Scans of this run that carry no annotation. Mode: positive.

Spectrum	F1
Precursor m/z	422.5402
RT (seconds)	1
peak | mass | Int. [%]
1 | 98.9755 | 16
2 | 112.9910 | 11
3 | 131.0013 | 100
4 | 149.0116 | 88
5 | 167.0220 | 47
6 | 203.0225 | 12
7 | 221.0338 | 24
8 | 239.0426 | 11
9 | 247.9340 | 9
10 | 277.0585 | 12
11 | 311.9492 | 9
12 | 331.9511 | 9
13 | 393.9713 | 10
14 | 415.9746 | 10

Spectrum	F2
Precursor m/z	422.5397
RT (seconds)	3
peak | mass | Int. [%]
1 | 98.9756 | 12
2 | 100.9929 | 10
3 | 112.9900 | 12
4 | 116.9878 | 13
5 | 119.0019 | 11
6 | 131.0021 | 97
7 | 149.0130 | 100
8 | 167.0241 | 81
9 | 221.0339 | 34
10 | 277.0595 | 22
11 | 331.9530 | 12
12 | 373.9742 | 10
13 | 393.9702 | 22
14 | 415.9752 | 14

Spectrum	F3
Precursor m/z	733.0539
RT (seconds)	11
peak | mass | Int. [%]
1 | 115.0372 | 7
2 | 131.0007 | 34
3 | 149.0122 | 43
4 | 167.0227 | 12
5 | 377.0212 | 28
6 | 386.0198 | 7
7 | 602.0283 | 11
8 | 622.0290 | 100
9 | 623.0266 | 15
10 | 641.0195 | 6
11 | 644.0114 | 50
12 | 645.0176 | 5

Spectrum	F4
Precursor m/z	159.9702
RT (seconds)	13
peak | mass | Int. [%]
1 | 85.0131 | 36
2 | 86.9934 | 23
3 | 97.0141 | 9
4 | 103.0244 | 69
5 | 105.0037 | 25
6 | 113.0098 | 13
7 | 115.0240 | 30
8 | 121.0348 | 60
9 | 123.0138 | 24
10 | 131.0193 | 20
11 | 133.0354 | 100
12 | 134.0362 | 13
13 | 149.0285 | 14
14 | 151.0450 | 53

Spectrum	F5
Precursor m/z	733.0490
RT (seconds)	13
peak | mass | Int. [%]
1 | 131.0014 | 15
2 | 149.0112 | 34
3 | 167.0259 | 20
4 | 232.9316 | 19
5 | 250.9411 | 23
6 | 377.0195 | 21
7 | 460.8939 | 17
8 | 582.0185 | 14
9 | 602.0207 | 43
10 | 622.0265 | 100
11 | 644.0131 | 39
12 | 708.0098 | 27
13 | 709.0196 | 23
14 | 726.0262 | 19

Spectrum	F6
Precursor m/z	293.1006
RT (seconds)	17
peak | mass | Int. [%]
1 | 98.9757 | 6
2 | 111.0202 | 5
3 | 120.0260 | 14
4 | 129.0313 | 28
5 | 138.0358 | 15
6 | 141.0320 | 7
7 | 147.0317 | 7
8 | 150.0370 | 10
9 | 156.0373 | 28
10 | 165.0420 | 10
11 | 171.0424 | 18
12 | 193.0553 | 17
13 | 202.0607 | 100
14 | 239.0448 | 11

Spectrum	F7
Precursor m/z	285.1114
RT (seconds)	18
peak | mass | Int. [%]
1 | 133.0418 | 14
2 | 139.0423 | 10
3 | 142.0473 | 8
4 | 148.0481 | 17
5 | 157.0360 | 9
6 | 161.0301 | 9
7 | 163.0527 | 12
8 | 175.0456 | 8
9 | 185.0667 | 18
10 | 194.0719 | 100
11 | 195.0716 | 15
12 | 205.0572 | 12
13 | 223.0667 | 28
14 | 241.0773 | 12

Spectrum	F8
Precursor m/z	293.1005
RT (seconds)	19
peak | mass | Int. [%]
1 | 98.9758 | 8
2 | 111.0212 | 8
3 | 120.0259 | 21
4 | 129.0315 | 39
5 | 138.0360 | 23
6 | 141.0317 | 7
7 | 147.0320 | 9
8 | 150.0375 | 12
9 | 156.0369 | 27
10 | 165.0423 | 9
11 | 171.0425 | 20
12 | 193.0558 | 19
13 | 202.0605 | 100
14 | 239.0452 | 12

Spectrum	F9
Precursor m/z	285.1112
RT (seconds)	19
peak | mass | Int. [%]
1 | 124.0375 | 12
2 | 133.0424 | 12
3 | 139.0429 | 15
4 | 142.0478 | 11
5 | 148.0477 | 17
6 | 161.0305 | 12
7 | 163.0519 | 13
8 | 185.0663 | 22
9 | 194.0721 | 100
10 | 195.0711 | 15
11 | 202.0606 | 11
12 | 205.0565 | 12
13 | 223.0665 | 27
14 | 241.0773 | 16

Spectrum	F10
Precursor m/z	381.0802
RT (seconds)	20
peak | mass | Int. [%]
1 | 98.9838 | 3
2 | 129.0306 | 6
3 | 138.0349 | 4
4 | 147.0315 | 3
5 | 150.0369 | 5
6 | 156.0363 | 10
7 | 165.0448 | 3
8 | 171.0424 | 9
9 | 185.0661 | 4
10 | 193.0544 | 12
11 | 194.0716 | 14
12 | 202.0609 | 100
13 | 239.0444 | 4
14 | 381.0804 | 8

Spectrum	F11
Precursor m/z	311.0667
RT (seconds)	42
peak | mass | Int. [%]
1 | 116.9648 | 6
2 | 131.0003 | 17
3 | 134.9750 | 7
4 | 147.0330 | 8
5 | 149.0118 | 25
6 | 164.9843 | 100
7 | 165.0435 | 6
8 | 167.0231 | 11
9 | 175.0324 | 10
10 | 183.0176 | 7
11 | 190.9993 | 11
12 | 193.0374 | 7
13 | 221.0321 | 8
14 | 239.0443 | 15

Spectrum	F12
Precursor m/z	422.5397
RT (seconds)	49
peak | mass | Int. [%]
1 | 112.9905 | 16
2 | 131.0025 | 100
3 | 132.0068 | 18
4 | 149.0125 | 82
5 | 167.0240 | 55
6 | 205.0689 | 21
7 | 209.0356 | 15
8 | 221.0363 | 19
9 | 243.0456 | 27
10 | 249.0292 | 12
11 | 261.0776 | 13
12 | 277.0589 | 14
13 | 321.1157 | 16
14 | 393.9731 | 21

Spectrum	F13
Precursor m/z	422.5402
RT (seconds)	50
peak | mass | Int. [%]
1 | 98.9740 | 18
2 | 112.9920 | 23
3 | 129.0527 | 38
4 | 131.0023 | 88
5 | 137.0594 | 29
6 | 145.0549 | 17
7 | 149.0127 | 100
8 | 167.0230 | 60
9 | 205.0675 | 16
10 | 221.0325 | 17
11 | 243.0490 | 22
12 | 259.0809 | 17
13 | 261.1073 | 16
14 | 321.1114 | 35

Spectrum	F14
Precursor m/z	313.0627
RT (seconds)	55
peak | mass | Int. [%]
1 | 100.9926 | 9
2 | 131.0025 | 64
3 | 147.0458 | 7
4 | 149.0132 | 100
5 | 149.0632 | 6
6 | 161.0625 | 6
7 | 167.0228 | 46
8 | 175.0282 | 12
9 | 185.0346 | 7
10 | 193.0138 | 12
11 | 193.0372 | 8
12 | 211.0281 | 20
13 | 221.0314 | 7
14 | 239.0437 | 20

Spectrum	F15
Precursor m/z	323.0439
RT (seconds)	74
peak | mass | Int. [%]
1 | 116.9641 | 16
2 | 146.9757 | 10
3 | 148.9885 | 36
4 | 162.9944 | 9
5 | 164.9851 | 100
6 | 165.9863 | 11
7 | 199.0053 | 11
8 | 203.0001 | 15
9 | 205.0194 | 18
10 | 206.9966 | 14
11 | 229.0109 | 9
12 | 231.0272 | 9
13 | 249.0122 | 9
14 | 261.0430 | 11

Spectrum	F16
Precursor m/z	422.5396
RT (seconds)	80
peak | mass | Int. [%]
1 | 86.9767 | 9
2 | 112.9907 | 15
3 | 131.0013 | 65
4 | 149.0131 | 100
5 | 153.0054 | 9
6 | 167.0236 | 59
7 | 203.0275 | 9
8 | 209.0365 | 9
9 | 239.0428 | 12
10 | 269.0768 | 9
11 | 277.0635 | 11
12 | 295.0565 | 11
13 | 393.9656 | 12
14 | 413.9784 | 14

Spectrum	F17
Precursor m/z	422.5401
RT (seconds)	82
peak | mass | Int. [%]
1 | 112.9902 | 10
2 | 131.0018 | 100
3 | 132.0082 | 8
4 | 149.0127 | 98
5 | 167.0233 | 70
6 | 168.0294 | 9
7 | 221.0343 | 13
8 | 277.0227 | 8
9 | 277.0529 | 8
10 | 295.0626 | 24
11 | 297.9955 | 9
12 | 332.9557 | 9
13 | 351.9580 | 10
14 | 393.9650 | 14

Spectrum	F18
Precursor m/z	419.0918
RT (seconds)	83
peak | mass | Int. [%]
1 | 131.0031 | 78
2 | 149.0120 | 100
3 | 167.0242 | 32
4 | 221.0318 | 16
5 | 266.9722 | 14
6 | 295.0613 | 26
7 | 393.9713 | 16

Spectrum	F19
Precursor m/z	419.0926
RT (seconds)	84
peak | mass | Int. [%]
1 | 131.0021 | 56
2 | 149.0123 | 100
3 | 167.0212 | 44
4 | 239.0447 | 22
5 | 255.0169 | 15
6 | 269.0854 | 16
7 | 295.0600 | 22

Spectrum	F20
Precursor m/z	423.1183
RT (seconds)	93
peak | mass | Int. [%]
1 | 149.0126 | 6
2 | 174.9933 | 4
3 | 185.0126 | 17
4 | 193.0037 | 5
5 | 203.0236 | 52
6 | 221.0336 | 100
7 | 222.0369 | 8
8 | 239.0446 | 21
9 | 249.0282 | 8
10 | 277.0598 | 75
11 | 278.0632 | 6
12 | 295.0715 | 4
13 | 331.0711 | 10
14 | 349.0819 | 6

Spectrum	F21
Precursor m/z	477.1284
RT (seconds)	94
peak | mass | Int. [%]
1 | 123.0442 | 9
2 | 165.0554 | 6
3 | 185.0127 | 17
4 | 202.0426 | 10
5 | 203.0235 | 49
6 | 211.0444 | 7
7 | 221.0340 | 100
8 | 222.0370 | 8
9 | 239.0440 | 19
10 | 257.0341 | 9
11 | 329.0322 | 5
12 | 331.0711 | 44
13 | 332.0736 | 6
14 | 349.0809 | 20

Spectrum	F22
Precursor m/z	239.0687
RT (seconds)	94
peak | mass | Int. [%]
1 | 101.0235 | 85
2 | 106.0100 | 44
3 | 110.9752 | 38
4 | 115.0148 | 73
5 | 121.0164 | 38
6 | 128.9863 | 46
7 | 147.0135 | 86
8 | 156.0192 | 69
9 | 156.9818 | 45
10 | 165.0081 | 28
11 | 174.9920 | 79
12 | 193.0022 | 100
13 | 203.0235 | 48
14 | 221.0345 | 75

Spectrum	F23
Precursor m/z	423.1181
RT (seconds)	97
peak | mass | Int. [%]
1 | 149.0132 | 6
2 | 185.0131 | 18
3 | 193.0022 | 5
4 | 203.0238 | 47
5 | 221.0339 | 100
6 | 222.0363 | 8
7 | 239.0444 | 18
8 | 249.0283 | 9
9 | 267.0392 | 4
10 | 277.0604 | 72
11 | 278.0631 | 7
12 | 295.0735 | 4
13 | 331.0710 | 10
14 | 349.0813 | 5

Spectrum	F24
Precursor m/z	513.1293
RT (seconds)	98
peak | mass | Int. [%]
1 | 185.0124 | 16
2 | 203.0241 | 52
3 | 204.0262 | 4
4 | 221.0339 | 100
5 | 222.0379 | 8
6 | 239.0445 | 24
7 | 277.0607 | 8
8 | 311.0197 | 5
9 | 329.0318 | 13
10 | 331.0706 | 46
11 | 332.0760 | 6
12 | 335.1105 | 4
13 | 349.0814 | 25
14 | 367.0737 | 4

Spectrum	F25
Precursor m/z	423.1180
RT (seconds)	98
peak | mass | Int. [%]
1 | 131.0013 | 4
2 | 149.0128 | 6
3 | 174.9916 | 4
4 | 185.0130 | 19
5 | 193.0031 | 5
6 | 203.0236 | 48
7 | 221.0340 | 100
8 | 222.0370 | 7
9 | 239.0446 | 23
10 | 249.0286 | 7
11 | 277.0607 | 64
12 | 278.0645 | 6
13 | 295.0708 | 3
14 | 331.0712 | 6

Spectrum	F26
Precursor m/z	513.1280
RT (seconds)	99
peak | mass | Int. [%]
1 | 174.9927 | 4
2 | 185.0124 | 14
3 | 203.0229 | 44
4 | 221.0341 | 100
5 | 222.0377 | 6
6 | 239.0441 | 26
7 | 277.0599 | 17
8 | 311.0235 | 7
9 | 329.0320 | 17
10 | 331.0709 | 45
11 | 332.0748 | 7
12 | 349.0832 | 22
13 | 350.0868 | 4
14 | 367.0764 | 5

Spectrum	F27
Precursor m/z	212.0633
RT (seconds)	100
peak | mass | Int. [%]
1 | 93.0200 | 100
2 | 101.0236 | 55
3 | 106.0101 | 45
4 | 110.9758 | 38
5 | 115.0141 | 69
6 | 121.0161 | 41
7 | 128.9860 | 63
8 | 134.0236 | 54
9 | 146.9991 | 26
10 | 147.0142 | 49
11 | 156.0200 | 27
12 | 156.9810 | 47
13 | 174.9919 | 65
14 | 193.0026 | 98

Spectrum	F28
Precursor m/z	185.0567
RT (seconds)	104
peak | mass | Int. [%]
1 | 75.0107 | 12
2 | 84.0155 | 30
3 | 93.0204 | 100
4 | 99.0216 | 17
5 | 110.9768 | 11
6 | 112.0300 | 18
7 | 128.9857 | 11
8 | 131.0018 | 16
9 | 134.0228 | 18
10 | 146.9966 | 10
11 | 149.0134 | 17
12 | 165.0086 | 8
13 | 167.0233 | 9
14 | 174.9918 | 9

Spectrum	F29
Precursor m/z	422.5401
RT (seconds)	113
peak | mass | Int. [%]
1 | 131.0020 | 28
2 | 149.0121 | 37
3 | 167.0234 | 18
4 | 185.0126 | 11
5 | 193.0015 | 7
6 | 203.0246 | 50
7 | 221.0331 | 100
8 | 239.0397 | 18
9 | 243.0876 | 12
10 | 249.0317 | 11
11 | 249.0694 | 8
12 | 277.0591 | 70
13 | 278.0626 | 6
14 | 295.0659 | 10

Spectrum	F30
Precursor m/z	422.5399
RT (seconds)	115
peak | mass | Int. [%]
1 | 131.0008 | 19
2 | 149.0124 | 37
3 | 158.9996 | 6
4 | 167.0219 | 15
5 | 185.0144 | 11
6 | 203.0237 | 50
7 | 221.0343 | 100
8 | 227.0751 | 8
9 | 239.0434 | 17
10 | 243.0835 | 17
11 | 249.0264 | 7
12 | 249.0706 | 10
13 | 277.0603 | 64
14 | 295.0612 | 9

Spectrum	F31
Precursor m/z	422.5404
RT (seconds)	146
peak | mass | Int. [%]
1 | 131.0023 | 100
2 | 147.0456 | 65
3 | 149.0128 | 81
4 | 167.0235 | 58
5 | 177.0455 | 14
6 | 179.1083 | 13
7 | 185.0133 | 31
8 | 203.0231 | 43
9 | 221.0345 | 99
10 | 239.0501 | 30
11 | 248.9706 | 12
12 | 277.0605 | 77
13 | 309.0651 | 12
14 | 393.9683 | 19

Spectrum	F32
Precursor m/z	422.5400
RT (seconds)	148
peak | mass | Int. [%]
1 | 112.9919 | 28
2 | 131.0026 | 55
3 | 134.9972 | 15
4 | 147.0453 | 15
5 | 149.0143 | 100
6 | 167.0231 | 42
7 | 182.0806 | 16
8 | 203.0264 | 48
9 | 221.0347 | 83
10 | 239.0450 | 24
11 | 277.0621 | 45
12 | 293.1119 | 14
13 | 309.0794 | 33
14 | 413.9805 | 16

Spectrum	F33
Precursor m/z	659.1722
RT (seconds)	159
peak | mass | Int. [%]
1 | 146.0599 | 10
2 | 158.0617 | 10
3 | 290.0842 | 10
4 | 292.0603 | 11
5 | 318.0758 | 100
6 | 319.0818 | 32
7 | 346.0720 | 11
8 | 381.1077 | 17
9 | 405.1724 | 26
10 | 421.1387 | 11
11 | 431.0865 | 10
12 | 439.1477 | 11
13 | 449.0927 | 18
14 | 467.1066 | 9

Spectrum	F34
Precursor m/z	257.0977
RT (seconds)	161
peak | mass | Int. [%]
1 | 98.9752 | 100
2 | 110.9759 | 17
3 | 116.9852 | 34
4 | 134.9979 | 20
5 | 140.9862 | 33
6 | 143.0025 | 51
7 | 158.9966 | 73
8 | 161.0122 | 25
9 | 173.0125 | 20
10 | 177.0067 | 74
11 | 195.0180 | 26
12 | 201.0073 | 23
13 | 219.0172 | 27
14 | 249.0288 | 20

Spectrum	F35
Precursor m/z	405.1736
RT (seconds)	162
peak | mass | Int. [%]
1 | 86.0966 | 7
2 | 119.0481 | 4
3 | 147.0443 | 16
4 | 164.9842 | 7
5 | 185.0375 | 4
6 | 209.9975 | 5
7 | 267.0379 | 6
8 | 309.0533 | 4
9 | 405.1725 | 100

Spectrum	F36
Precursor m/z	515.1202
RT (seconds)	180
peak | mass | Int. [%]
1 | 189.1297 | 9
2 | 202.1077 | 7
3 | 207.1393 | 19
4 | 249.0568 | 12
5 | 267.0676 | 7
6 | 277.0511 | 14
7 | 279.0636 | 9
8 | 295.0620 | 68
9 | 296.0650 | 16
10 | 305.0417 | 8
11 | 321.0413 | 14
12 | 323.0544 | 100
13 | 324.0587 | 20
14 | 339.0511 | 8

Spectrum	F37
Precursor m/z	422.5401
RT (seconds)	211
peak | mass | Int. [%]
1 | 107.0480 | 17
2 | 112.9925 | 15
3 | 131.0014 | 100
4 | 134.9960 | 13
5 | 145.0478 | 13
6 | 149.0122 | 87
7 | 167.0247 | 32
8 | 202.1090 | 15
9 | 203.0231 | 18
10 | 216.1217 | 17
11 | 221.0312 | 36
12 | 249.0287 | 14
13 | 277.0577 | 23
14 | 393.9715 | 13

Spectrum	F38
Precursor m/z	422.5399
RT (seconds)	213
peak | mass | Int. [%]
1 | 112.9916 | 12
2 | 123.1172 | 15
3 | 131.0011 | 49
4 | 143.0948 | 28
5 | 149.0123 | 100
6 | 167.0229 | 51
7 | 202.1055 | 16
8 | 203.0204 | 22
9 | 221.0352 | 41
10 | 239.0478 | 13
11 | 263.0958 | 12
12 | 277.0585 | 37
13 | 393.9731 | 14
14 | 415.9717 | 13

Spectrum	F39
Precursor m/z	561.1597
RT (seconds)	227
peak | mass | Int. [%]
1 | 123.0446 | 11
2 | 165.0541 | 23
3 | 267.0605 | 7
4 | 277.0490 | 5
5 | 283.0857 | 5
6 | 295.0609 | 31
7 | 296.0650 | 6
8 | 301.0973 | 5
9 | 323.0558 | 100
10 | 324.0605 | 18
11 | 325.0640 | 6
12 | 469.1337 | 8
13 | 485.1152 | 7
14 | 559.2963 | 6

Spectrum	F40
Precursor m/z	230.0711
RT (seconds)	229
peak | mass | Int. [%]
1 | 95.0488 | 3
2 | 123.0443 | 100
3 | 124.0479 | 10
4 | 137.0593 | 6
5 | 160.9902 | 9
6 | 165.0558 | 12
7 | 179.0016 | 14
8 | 193.0203 | 3
9 | 197.0137 | 28
10 | 203.0000 | 8
11 | 211.0280 | 3
12 | 215.0237 | 16
13 | 221.0122 | 16

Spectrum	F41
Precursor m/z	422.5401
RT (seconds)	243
peak | mass | Int. [%]
1 | 98.9754 | 22
2 | 112.9931 | 19
3 | 131.0022 | 81
4 | 149.0126 | 100
5 | 167.0233 | 45
6 | 181.0512 | 13
7 | 202.1039 | 13
8 | 203.0243 | 29
9 | 221.0330 | 74
10 | 239.0442 | 21
11 | 240.1034 | 11
12 | 277.0598 | 32
13 | 351.9558 | 13
14 | 373.9633 | 13

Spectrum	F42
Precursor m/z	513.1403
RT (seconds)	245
peak | mass | Int. [%]
1 | 107.0490 | 100
2 | 149.0608 | 9
3 | 155.0338 | 15
4 | 177.0563 | 9
5 | 195.0665 | 16
6 | 207.0664 | 38
7 | 277.0601 | 9
8 | 315.0878 | 10
9 | 329.0674 | 28
10 | 343.0863 | 12
11 | 361.0912 | 14
12 | 371.0745 | 10
13 | 389.0901 | 10
14 | 407.0970 | 31

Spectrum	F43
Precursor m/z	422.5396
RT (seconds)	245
peak | mass | Int. [%]
1 | 98.9737 | 12
2 | 131.0016 | 100
3 | 137.0460 | 24
4 | 149.0136 | 87
5 | 150.0173 | 9
6 | 167.0233 | 49
7 | 202.1115 | 11
8 | 203.0238 | 21
9 | 221.0348 | 57
10 | 239.0428 | 14
11 | 277.0607 | 39
12 | 303.0531 | 18
13 | 331.9516 | 14
14 | 393.9711 | 10

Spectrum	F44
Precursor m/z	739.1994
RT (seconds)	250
peak | mass | Int. [%]
1 | 115.0363 | 4
2 | 245.0005 | 4
3 | 245.0424 | 100
4 | 246.0463 | 9
5 | 263.0518 | 10
6 | 381.0962 | 58
7 | 382.0994 | 11
8 | 399.1026 | 3
9 | 644.0065 | 14
10 | 645.0199 | 5

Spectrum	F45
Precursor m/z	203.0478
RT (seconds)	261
peak | mass | Int. [%]
1 | 95.0508 | 5
2 | 98.9778 | 5
3 | 105.0451 | 11
4 | 107.0490 | 100
5 | 108.0522 | 8
6 | 131.0015 | 7
7 | 139.0038 | 6
8 | 149.0114 | 5
9 | 157.0196 | 7
10 | 163.0114 | 5
11 | 167.0218 | 5
12 | 182.9984 | 7
13 | 188.9876 | 6
14 | 201.0080 | 5

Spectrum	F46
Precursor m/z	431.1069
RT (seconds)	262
peak | mass | Int. [%]
1 | 107.0498 | 79
2 | 108.0530 | 8
3 | 169.0500 | 28
4 | 203.0718 | 8
5 | 225.0086 | 9
6 | 243.0196 | 13
7 | 261.0316 | 6
8 | 275.0915 | 15
9 | 295.0287 | 6
10 | 313.0396 | 22
11 | 331.0494 | 100
12 | 332.0518 | 16
13 | 349.0590 | 68
14 | 350.0648 | 9

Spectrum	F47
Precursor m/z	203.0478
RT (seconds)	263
peak | mass | Int. [%]
1 | 105.0430 | 7
2 | 107.0492 | 100
3 | 108.0505 | 12
4 | 128.9862 | 6
5 | 131.0028 | 11
6 | 139.0078 | 10
7 | 146.9966 | 9
8 | 149.0117 | 15
9 | 157.0185 | 11
10 | 163.0064 | 7
11 | 175.0331 | 7
12 | 182.9972 | 10
13 | 188.9910 | 7
14 | 201.0061 | 6

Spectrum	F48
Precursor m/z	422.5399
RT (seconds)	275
peak | mass | Int. [%]
1 | 112.9898 | 18
2 | 116.9858 | 14
3 | 131.0028 | 100
4 | 149.0121 | 86
5 | 150.0176 | 13
6 | 167.0234 | 66
7 | 185.0122 | 14
8 | 203.0227 | 42
9 | 221.0329 | 65
10 | 239.0452 | 30
11 | 277.0589 | 46
12 | 331.9543 | 15
13 | 413.9767 | 13
14 | 415.9737 | 13

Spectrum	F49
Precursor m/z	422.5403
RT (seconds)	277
peak | mass | Int. [%]
1 | 98.9760 | 8
2 | 100.9937 | 9
3 | 119.0036 | 9
4 | 131.0015 | 77
5 | 149.0130 | 100
6 | 167.0234 | 53
7 | 185.0123 | 9
8 | 203.0232 | 26
9 | 221.0344 | 48
10 | 222.0360 | 9
11 | 239.0479 | 17
12 | 277.0614 | 33
13 | 333.9501 | 8
14 | 393.9714 | 9

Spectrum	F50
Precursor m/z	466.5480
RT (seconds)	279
peak | mass | Int. [%]
1 | 98.9744 | 72
2 | 107.0498 | 95
3 | 116.9877 | 68
4 | 123.1202 | 39
5 | 128.9863 | 48
6 | 149.0131 | 100
7 | 161.0131 | 51
8 | 167.0223 | 45
9 | 189.0101 | 95
10 | 203.0179 | 43
11 | 219.0245 | 51
12 | 221.0339 | 94
13 | 222.0451 | 40
14 | 239.0405 | 48

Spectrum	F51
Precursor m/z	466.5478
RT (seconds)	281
peak | mass | Int. [%]
1 | 98.9756 | 100
2 | 107.0498 | 30
3 | 123.1177 | 31
4 | 128.9874 | 26
5 | 134.9974 | 26
6 | 149.0147 | 82
7 | 167.0264 | 32
8 | 170.9978 | 28
9 | 177.0080 | 35
10 | 189.0095 | 43
11 | 239.0448 | 34
12 | 299.0887 | 32
13 | 303.0855 | 35
14 | 393.9769 | 31

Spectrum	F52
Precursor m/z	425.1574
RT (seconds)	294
peak | mass | Int. [%]
1 | 107.0486 | 12
2 | 112.9930 | 11
3 | 131.0021 | 86
4 | 149.0132 | 100
5 | 163.0389 | 11
6 | 167.0225 | 58
7 | 181.0502 | 97
8 | 203.0236 | 30
9 | 221.0332 | 48
10 | 239.0458 | 14
11 | 249.0245 | 10
12 | 277.0612 | 35
13 | 287.0918 | 28
14 | 393.9618 | 12

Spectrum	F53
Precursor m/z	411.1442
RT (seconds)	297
peak | mass | Int. [%]
1 | 107.0485 | 100
2 | 153.0546 | 18
3 | 177.0549 | 19
4 | 181.0489 | 5
5 | 195.0663 | 85
6 | 196.0696 | 17
7 | 203.0236 | 5
8 | 221.0341 | 9
9 | 231.0212 | 4
10 | 264.0491 | 4
11 | 277.0549 | 4
12 | 283.0999 | 12
13 | 301.1076 | 47
14 | 302.1100 | 6

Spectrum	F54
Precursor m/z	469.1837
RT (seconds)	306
peak | mass | Int. [%]
1 | 98.9765 | 30
2 | 105.0673 | 7
3 | 131.0015 | 10
4 | 133.0650 | 89
5 | 143.0014 | 8
6 | 149.0131 | 21
7 | 157.0433 | 8
8 | 158.9970 | 8
9 | 169.0471 | 7
10 | 170.9986 | 9
11 | 221.0326 | 8
12 | 237.0267 | 11
13 | 319.1172 | 38
14 | 469.1822 | 100

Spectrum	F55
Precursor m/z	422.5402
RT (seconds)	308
peak | mass | Int. [%]
1 | 98.9764 | 9
2 | 112.9900 | 13
3 | 131.0022 | 79
4 | 133.0650 | 7
5 | 149.0126 | 100
6 | 167.0227 | 42
7 | 185.0129 | 7
8 | 203.0209 | 15
9 | 221.0347 | 51
10 | 239.0431 | 15
11 | 277.0591 | 33
12 | 393.9679 | 9
13 | 413.9746 | 9
14 | 415.9742 | 7

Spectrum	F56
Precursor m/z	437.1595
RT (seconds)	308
peak | mass | Int. [%]
1 | 107.0497 | 89
2 | 145.0494 | 10
3 | 153.0546 | 15
4 | 177.0558 | 14
5 | 195.0658 | 100
6 | 196.0695 | 15
7 | 203.0238 | 7
8 | 207.0640 | 14
9 | 221.0343 | 15
10 | 239.0460 | 30
11 | 281.0549 | 8
12 | 283.0943 | 12
13 | 301.1077 | 78
14 | 302.1135 | 20

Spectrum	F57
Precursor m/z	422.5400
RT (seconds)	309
peak | mass | Int. [%]
1 | 98.9770 | 12
2 | 112.9904 | 17
3 | 119.0019 | 6
4 | 131.0023 | 79
5 | 149.0117 | 100
6 | 167.0226 | 41
7 | 185.0166 | 8
8 | 203.0226 | 23
9 | 221.0332 | 36
10 | 223.0492 | 6
11 | 239.0445 | 8
12 | 249.0282 | 6
13 | 277.0592 | 37
14 | 393.9724 | 16

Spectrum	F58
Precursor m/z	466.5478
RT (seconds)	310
peak | mass | Int. [%]
1 | 98.9749 | 100
2 | 110.9738 | 60
3 | 116.9900 | 52
4 | 131.0036 | 39
5 | 134.9994 | 38
6 | 146.9975 | 57
7 | 149.0145 | 50
8 | 170.9958 | 63
9 | 201.0090 | 48
10 | 202.1075 | 41
11 | 207.0155 | 43
12 | 221.0334 | 70
13 | 239.0441 | 40
14 | 393.0882 | 40

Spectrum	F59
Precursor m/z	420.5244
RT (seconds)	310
peak | mass | Int. [%]
1 | 98.9756 | 10
2 | 112.9918 | 19
3 | 119.0016 | 10
4 | 131.0018 | 84
5 | 149.0119 | 100
6 | 167.0232 | 77
7 | 185.0169 | 8
8 | 203.0213 | 25
9 | 221.0351 | 53
10 | 239.0390 | 11
11 | 277.0604 | 44
12 | 331.9542 | 8
13 | 393.9682 | 12
14 | 413.9790 | 10

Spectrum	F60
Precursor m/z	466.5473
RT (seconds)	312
peak | mass | Int. [%]
1 | 98.9747 | 95
2 | 110.9756 | 59
3 | 131.0024 | 100
4 | 134.9958 | 54
5 | 145.0510 | 60
6 | 149.0114 | 73
7 | 161.0155 | 52
8 | 177.0562 | 63
9 | 191.0258 | 51
10 | 201.0103 | 65
11 | 207.0468 | 59
12 | 208.0533 | 66
13 | 221.0376 | 93
14 | 222.0480 | 80

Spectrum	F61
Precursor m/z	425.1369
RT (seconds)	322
peak | mass | Int. [%]
1 | 98.9764 | 13
2 | 107.0490 | 15
3 | 112.9914 | 13
4 | 131.0016 | 100
5 | 139.0377 | 12
6 | 149.0129 | 98
7 | 167.0227 | 55
8 | 174.9922 | 14
9 | 181.0496 | 46
10 | 203.0212 | 18
11 | 221.0352 | 57
12 | 239.0470 | 14
13 | 277.0597 | 36
14 | 393.9664 | 11

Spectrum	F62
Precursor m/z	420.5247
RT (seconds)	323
peak | mass | Int. [%]
1 | 107.0486 | 8
2 | 112.9924 | 10
3 | 131.0030 | 78
4 | 149.0117 | 100
5 | 167.0232 | 36
6 | 181.0503 | 19
7 | 203.0235 | 21
8 | 221.0344 | 39
9 | 239.0448 | 17
10 | 277.0606 | 30
11 | 311.1288 | 7
12 | 393.9700 | 9
13 | 413.9753 | 10
14 | 415.9776 | 8

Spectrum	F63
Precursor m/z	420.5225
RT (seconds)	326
peak | mass | Int. [%]
1 | 98.9748 | 8
2 | 112.9918 | 10
3 | 131.0019 | 86
4 | 149.0117 | 100
5 | 167.0237 | 49
6 | 203.0225 | 18
7 | 221.0339 | 30
8 | 223.0522 | 7
9 | 239.0445 | 8
10 | 269.9366 | 6
11 | 277.0607 | 20
12 | 331.9548 | 7
13 | 413.9769 | 6
14 | 415.9715 | 7

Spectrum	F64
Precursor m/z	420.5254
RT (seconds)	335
peak | mass | Int. [%]
1 | 112.9923 | 8
2 | 119.0004 | 7
3 | 131.0018 | 67
4 | 137.0139 | 6
5 | 149.0125 | 100
6 | 167.0238 | 45
7 | 185.0144 | 9
8 | 203.0234 | 16
9 | 221.0348 | 48
10 | 223.0499 | 6
11 | 239.0465 | 9
12 | 277.0591 | 16
13 | 331.9488 | 6
14 | 393.9675 | 8

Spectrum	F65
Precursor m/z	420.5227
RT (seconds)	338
peak | mass | Int. [%]
1 | 112.9901 | 7
2 | 131.0023 | 100
3 | 132.0028 | 7
4 | 149.0117 | 82
5 | 167.0222 | 30
6 | 203.0228 | 15
7 | 221.0346 | 37
8 | 223.0490 | 12
9 | 239.0414 | 16
10 | 277.0609 | 27
11 | 331.9509 | 6
12 | 373.9693 | 9
13 | 393.9713 | 7
14 | 413.9805 | 6

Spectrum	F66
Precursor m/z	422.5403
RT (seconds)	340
peak | mass | Int. [%]
1 | 58.9610 | 10
2 | 98.9762 | 16
3 | 112.9898 | 20
4 | 119.0023 | 11
5 | 131.0016 | 77
6 | 149.0121 | 100
7 | 167.0226 | 69
8 | 203.0229 | 16
9 | 221.0334 | 63
10 | 239.0430 | 20
11 | 277.0591 | 45
12 | 297.9932 | 13
13 | 332.9427 | 10
14 | 413.9817 | 12

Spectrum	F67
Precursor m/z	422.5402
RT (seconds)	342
peak | mass | Int. [%]
1 | 98.9750 | 9
2 | 112.9914 | 5
3 | 116.9859 | 7
4 | 131.0016 | 56
5 | 149.0128 | 100
6 | 150.0195 | 6
7 | 151.0117 | 6
8 | 167.0239 | 44
9 | 203.0241 | 22
10 | 205.0419 | 6
11 | 221.0347 | 38
12 | 239.0446 | 12
13 | 277.0591 | 34
14 | 393.9738 | 5

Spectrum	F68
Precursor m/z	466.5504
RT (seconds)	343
peak | mass | Int. [%]
1 | 98.9747 | 89
2 | 110.9760 | 45
3 | 116.9854 | 37
4 | 131.0013 | 100
5 | 149.0108 | 90
6 | 161.0139 | 38
7 | 170.9921 | 30
8 | 189.0077 | 41
9 | 191.0148 | 35
10 | 201.0057 | 43
11 | 221.0334 | 56
12 | 239.0402 | 41

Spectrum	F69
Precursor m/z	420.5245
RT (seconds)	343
peak | mass | Int. [%]
1 | 86.9750 | 7
2 | 98.9746 | 20
3 | 131.0018 | 56
4 | 149.0124 | 100
5 | 167.0236 | 64
6 | 202.1082 | 8
7 | 203.0255 | 21
8 | 221.0337 | 37
9 | 239.0424 | 11
10 | 277.0611 | 40
11 | 331.9517 | 7
12 | 393.9752 | 9
13 | 415.9743 | 7

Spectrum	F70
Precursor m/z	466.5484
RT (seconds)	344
peak | mass | Int. [%]
1 | 98.9752 | 100
2 | 131.0022 | 74
3 | 134.9958 | 48
4 | 149.0127 | 42
5 | 167.0219 | 37
6 | 189.0097 | 44
7 | 195.0651 | 44
8 | 197.0364 | 31
9 | 203.0229 | 40
10 | 209.0319 | 31
11 | 221.0351 | 64
12 | 239.0443 | 69
13 | 257.0515 | 44
14 | 277.0580 | 29

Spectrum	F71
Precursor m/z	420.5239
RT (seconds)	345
peak | mass | Int. [%]
1 | 98.9756 | 9
2 | 100.9890 | 7
3 | 112.9933 | 7
4 | 131.0025 | 91
5 | 134.9973 | 10
6 | 149.0124 | 100
7 | 167.0229 | 54
8 | 185.0132 | 14
9 | 203.0240 | 17
10 | 221.0339 | 51
11 | 223.0475 | 7
12 | 239.0455 | 16
13 | 277.0603 | 30
14 | 413.9779 | 14

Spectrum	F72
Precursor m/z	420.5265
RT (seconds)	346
peak | mass | Int. [%]
1 | 112.9894 | 11
2 | 116.9858 | 10
3 | 131.0024 | 92
4 | 149.0125 | 100
5 | 167.0230 | 58
6 | 185.0124 | 13
7 | 203.0249 | 16
8 | 221.0331 | 56
9 | 223.0513 | 12
10 | 239.0444 | 22
11 | 277.0603 | 29
12 | 393.9747 | 9
13 | 413.9718 | 8
14 | 415.9720 | 8

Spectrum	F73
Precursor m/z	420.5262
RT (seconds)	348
peak | mass | Int. [%]
1 | 98.9744 | 15
2 | 100.9907 | 7
3 | 112.9916 | 15
4 | 131.0011 | 56
5 | 149.0125 | 100
6 | 167.0225 | 45
7 | 185.0080 | 10
8 | 203.0206 | 16
9 | 205.0379 | 8
10 | 221.0330 | 46
11 | 239.0432 | 12
12 | 277.0580 | 35
13 | 331.9485 | 9
14 | 393.9732 | 9

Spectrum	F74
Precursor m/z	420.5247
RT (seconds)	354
peak | mass | Int. [%]
1 | 98.9736 | 11
2 | 100.9922 | 14
3 | 112.9909 | 24
4 | 131.0030 | 100
5 | 149.0129 | 76
6 | 167.0229 | 66
7 | 185.0120 | 14
8 | 203.0189 | 20
9 | 221.0335 | 41
10 | 223.0487 | 13
11 | 239.0444 | 21
12 | 257.0572 | 12
13 | 277.0599 | 39
14 | 415.9757 | 12

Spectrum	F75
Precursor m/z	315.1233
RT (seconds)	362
peak | mass | Int. [%]
1 | 105.0341 | 42
2 | 131.0025 | 21
3 | 149.0123 | 22
4 | 149.0610 | 100
5 | 150.0152 | 5
6 | 150.0643 | 8
7 | 161.0092 | 4
8 | 167.0222 | 19
9 | 177.0083 | 5
10 | 193.0375 | 5
11 | 197.0131 | 4
12 | 221.0337 | 6
13 | 239.0433 | 13

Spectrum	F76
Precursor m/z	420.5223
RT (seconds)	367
peak | mass | Int. [%]
1 | 116.9880 | 6
2 | 131.0011 | 100
3 | 149.0124 | 85
4 | 167.0226 | 41
5 | 185.0178 | 9
6 | 189.0016 | 7
7 | 203.0209 | 12
8 | 221.0343 | 28
9 | 239.0465 | 9
10 | 277.0607 | 23
11 | 393.9668 | 9

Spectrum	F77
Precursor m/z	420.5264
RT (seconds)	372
peak | mass | Int. [%]
1 | 112.9892 | 10
2 | 131.0023 | 100
3 | 149.0130 | 90
4 | 167.0240 | 51
5 | 203.0213 | 16
6 | 221.0341 | 44
7 | 223.0467 | 8
8 | 239.0435 | 20
9 | 277.0606 | 26
10 | 413.9764 | 10

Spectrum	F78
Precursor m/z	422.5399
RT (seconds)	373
peak | mass | Int. [%]
1 | 98.9753 | 10
2 | 112.9890 | 15
3 | 131.0019 | 86
4 | 149.0132 | 100
5 | 167.0244 | 68
6 | 185.0135 | 16
7 | 189.0085 | 10
8 | 203.0210 | 15
9 | 221.0348 | 52
10 | 223.0516 | 15
11 | 239.0396 | 16
12 | 277.0585 | 26
13 | 331.9538 | 14
14 | 393.9718 | 20

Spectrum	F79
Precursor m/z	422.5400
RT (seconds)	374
peak | mass | Int. [%]
1 | 100.9918 | 9
2 | 131.0025 | 81
3 | 137.0108 | 8
4 | 149.0126 | 100
5 | 167.0229 | 62
6 | 185.0335 | 8
7 | 203.0240 | 29
8 | 219.0163 | 10
9 | 221.0352 | 49
10 | 223.0426 | 16
11 | 239.0469 | 14
12 | 277.0593 | 47
13 | 331.9498 | 10
14 | 393.9764 | 10

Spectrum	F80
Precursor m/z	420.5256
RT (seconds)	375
peak | mass | Int. [%]
1 | 98.9772 | 19
2 | 100.9917 | 12
3 | 112.9885 | 11
4 | 118.0870 | 20
5 | 131.0019 | 67
6 | 149.0132 | 100
7 | 167.0231 | 44
8 | 203.0265 | 14
9 | 221.0080 | 12
10 | 221.0330 | 32
11 | 223.0475 | 16
12 | 239.0434 | 15
13 | 277.0583 | 22
14 | 393.9680 | 12

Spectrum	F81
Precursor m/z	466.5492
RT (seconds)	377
peak | mass | Int. [%]
1 | 98.9757 | 100
2 | 116.9853 | 83
3 | 149.0152 | 73
4 | 161.0125 | 51
5 | 167.0282 | 56
6 | 170.9976 | 56
7 | 177.0124 | 64
8 | 239.0438 | 89
9 | 318.9926 | 62

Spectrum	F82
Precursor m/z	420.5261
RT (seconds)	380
peak | mass | Int. [%]
1 | 98.9762 | 11
2 | 112.9903 | 12
3 | 119.0019 | 8
4 | 131.0025 | 95
5 | 149.0127 | 100
6 | 167.0225 | 73
7 | 203.0232 | 16
8 | 221.0349 | 27
9 | 239.0490 | 9
10 | 277.0603 | 20
11 | 289.9445 | 11
12 | 311.9463 | 8
13 | 393.9711 | 11

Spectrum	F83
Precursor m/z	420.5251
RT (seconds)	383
peak | mass | Int. [%]
1 | 98.9731 | 8
2 | 112.9913 | 10
3 | 119.0013 | 17
4 | 131.0024 | 90
5 | 149.0141 | 100
6 | 167.0242 | 76
7 | 203.0220 | 19
8 | 221.0321 | 28
9 | 277.0607 | 10
10 | 292.9170 | 8
11 | 308.9958 | 9
12 | 393.9736 | 17

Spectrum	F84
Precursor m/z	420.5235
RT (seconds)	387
peak | mass | Int. [%]
1 | 98.9755 | 10
2 | 112.9929 | 9
3 | 131.0031 | 79
4 | 134.9966 | 11
5 | 149.0123 | 100
6 | 167.0220 | 48
7 | 185.0345 | 13
8 | 203.0283 | 13
9 | 221.0351 | 37
10 | 239.0468 | 29
11 | 263.0504 | 10
12 | 277.0579 | 24
13 | 331.9561 | 16
14 | 393.9712 | 15

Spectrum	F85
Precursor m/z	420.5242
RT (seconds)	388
peak | mass | Int. [%]
1 | 116.9870 | 14
2 | 131.0023 | 98
3 | 149.0121 | 100
4 | 151.0145 | 9
5 | 167.0232 | 50
6 | 203.0256 | 12
7 | 207.0054 | 9
8 | 221.0370 | 25
9 | 239.0472 | 17
10 | 277.0565 | 18
11 | 285.9728 | 8
12 | 331.9584 | 15

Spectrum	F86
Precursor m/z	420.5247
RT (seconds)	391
peak | mass | Int. [%]
1 | 98.9755 | 23
2 | 100.9919 | 16
3 | 112.9908 | 18
4 | 119.0018 | 9
5 | 131.0021 | 73
6 | 143.0026 | 10
7 | 149.0122 | 100
8 | 167.0234 | 56
9 | 203.0222 | 16
10 | 221.0345 | 39
11 | 257.0114 | 17
12 | 257.0594 | 10
13 | 277.0625 | 19
14 | 393.9699 | 9

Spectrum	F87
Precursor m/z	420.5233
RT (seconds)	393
peak | mass | Int. [%]
1 | 112.9906 | 11
2 | 116.9872 | 8
3 | 131.0016 | 62
4 | 149.0126 | 100
5 | 167.0236 | 43
6 | 203.0242 | 9
7 | 221.0349 | 22
8 | 223.0417 | 10
9 | 277.0593 | 30
10 | 289.9432 | 7
11 | 298.0003 | 7
12 | 373.9657 | 11
13 | 393.9736 | 8
14 | 415.9723 | 10

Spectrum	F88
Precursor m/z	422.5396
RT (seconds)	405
peak | mass | Int. [%]
1 | 98.9754 | 10
2 | 112.9913 | 14
3 | 116.9868 | 11
4 | 131.0022 | 76
5 | 149.0133 | 100
6 | 167.0223 | 40
7 | 185.0337 | 16
8 | 203.0224 | 20
9 | 221.0346 | 25
10 | 223.0500 | 16
11 | 239.0392 | 9
12 | 277.0613 | 18
13 | 289.9455 | 11
14 | 393.9718 | 13

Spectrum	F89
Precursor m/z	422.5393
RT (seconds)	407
peak | mass | Int. [%]
1 | 98.9752 | 11
2 | 100.9917 | 9
3 | 112.9915 | 21
4 | 131.0023 | 81
5 | 134.9952 | 11
6 | 148.9788 | 9
7 | 149.0124 | 100
8 | 167.0235 | 59
9 | 203.0214 | 9
10 | 221.0325 | 27
11 | 239.0433 | 12
12 | 277.0601 | 16
13 | 393.9681 | 9
14 | 413.9758 | 14

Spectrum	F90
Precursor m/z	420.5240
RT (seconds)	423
peak | mass | Int. [%]
1 | 100.9925 | 14
2 | 131.0026 | 98
3 | 149.0123 | 100
4 | 167.0237 | 66
5 | 221.0329 | 37
6 | 223.0505 | 11
7 | 277.0575 | 15
8 | 289.9471 | 16
9 | 393.9794 | 16
10 | 415.9829 | 15

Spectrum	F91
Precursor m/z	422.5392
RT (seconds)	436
peak | mass | Int. [%]
1 | 98.9761 | 17
2 | 119.0010 | 20
3 | 131.0022 | 76
4 | 132.0029 | 12
5 | 133.0875 | 13
6 | 149.0137 | 100
7 | 167.0221 | 78
8 | 169.0172 | 12
9 | 221.0310 | 31
10 | 239.0420 | 14
11 | 247.9353 | 12
12 | 257.0523 | 14
13 | 393.9660 | 17
14 | 415.9686 | 17

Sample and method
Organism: Malus domestica
Acquired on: maXis
Strain: Fuji
Extract: ethanol-water (9:1)
Method: maXis Impact HD, C18, positive
Material: apple cider
